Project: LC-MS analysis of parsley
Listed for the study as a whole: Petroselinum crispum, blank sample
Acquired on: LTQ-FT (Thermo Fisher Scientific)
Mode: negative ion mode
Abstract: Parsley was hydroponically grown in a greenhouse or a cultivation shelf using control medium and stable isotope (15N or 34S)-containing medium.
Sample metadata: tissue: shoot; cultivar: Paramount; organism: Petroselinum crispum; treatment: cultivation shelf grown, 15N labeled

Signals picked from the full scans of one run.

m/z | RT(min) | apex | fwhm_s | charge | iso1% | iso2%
801.354 | 40.16 | 2.1e4 | 14 | 1 | 42 | -
775.303 | 40.20 | 4.0e4 | 15 | 1 | 39 | -
801.209 | 40.20 | 2.1e4 | 15 | - | - | -
709.329 | 40.23 | 8.3e4 | 15 | 1 | 29 | -
859.418 | 40.23 | 3.6e4 | 13 | 1 | 42 | -
693.167 | 40.27 | 8.8e4 | 17 | 1 | 30 | 7
415.161 | 40.27 | 6.1e4 | 25 | 1 | 23 | -
413.145 | 40.27 | 4.5e4 | 19 | 1 | 25 | -
489.104 | 40.27 | 2.2e4 | 17 | 1 | 29 | -
737.157 | 40.30 | 4.8e4 | 20 | 1 | 33 | -
767.225 | 40.30 | 3.2e4 | 15 | 1 | 36 | -
369.156 | 40.30 | 2.7e4 | 19 | 1 | 19 | -
651.287 | 40.30 | 2.4e4 | 34 | 1 | 41 | -
1103.276 | 40.34 | 3.5e4 | 16 | 1 | 59 | -
775.361 | 40.38 | 8.1e4 | 30 | 1 | 41 | 11
845.309 | 40.38 | 3.7e4 | 11 | 1 | 43 | -
525.220 | 40.38 | 3.0e4 | 20 | - | - | -
707.314 | 40.38 | 2.2e4 | 32 | 1 | 33 | -
567.230 | 40.42 | 2.8e4 | 16 | - | - | -
825.247 | 40.42 | 2.3e4 | 11 | 1 | 36 | -
503.177 | 40.45 | 8.7e4 | 18 | 1 | 23 | -
431.156 | 40.45 | 7.8e4 | 18 | 1 | 23 | -
235.119 | 40.45 | 2.3e4 | 26 | - | - | -
677.230 | 40.45 | 2.3e4 | 20 | 1 | 34 | -
843.257 | 40.49 | 8.5e4 | 13 | 1 | 46 | -
687.308 | 40.49 | 7.7e4 | 15 | 1 | 28 | -
831.351 | 40.49 | 3.5e4 | 17 | 1 | 44 | -
629.246 | 40.53 | 5.6e4 | 17 | 1 | 32 | -
875.320 | 40.53 | 5.1e4 | 15 | 1 | 36 | -
1133.324 | 40.53 | 4.1e4 | 13 | 1 | 53 | -
773.345 | 40.53 | 3.4e4 | 15 | 1 | 41 | -
707.241 | 40.53 | 2.6e4 | 15 | 1 | 33 | -
681.201 | 40.53 | 2.4e4 | 19 | - | - | -
841.372 | 40.53 | 2.3e4 | 21 | 1 | 30 | -
723.272 | 40.56 | 5.1e4 | 15 | 1 | 35 | -
909.326 | 40.56 | 3.5e4 | 17 | 1 | 45 | -
449.167 | 40.56 | 2.8e4 | 19 | - | - | -
451.182 | 40.56 | 2.6e4 | 21 | - | - | -
661.212 | 40.56 | 2.4e4 | 15 | - | - | -
589.214 | 40.56 | 2.3e4 | 19 | 1 | 26 | -
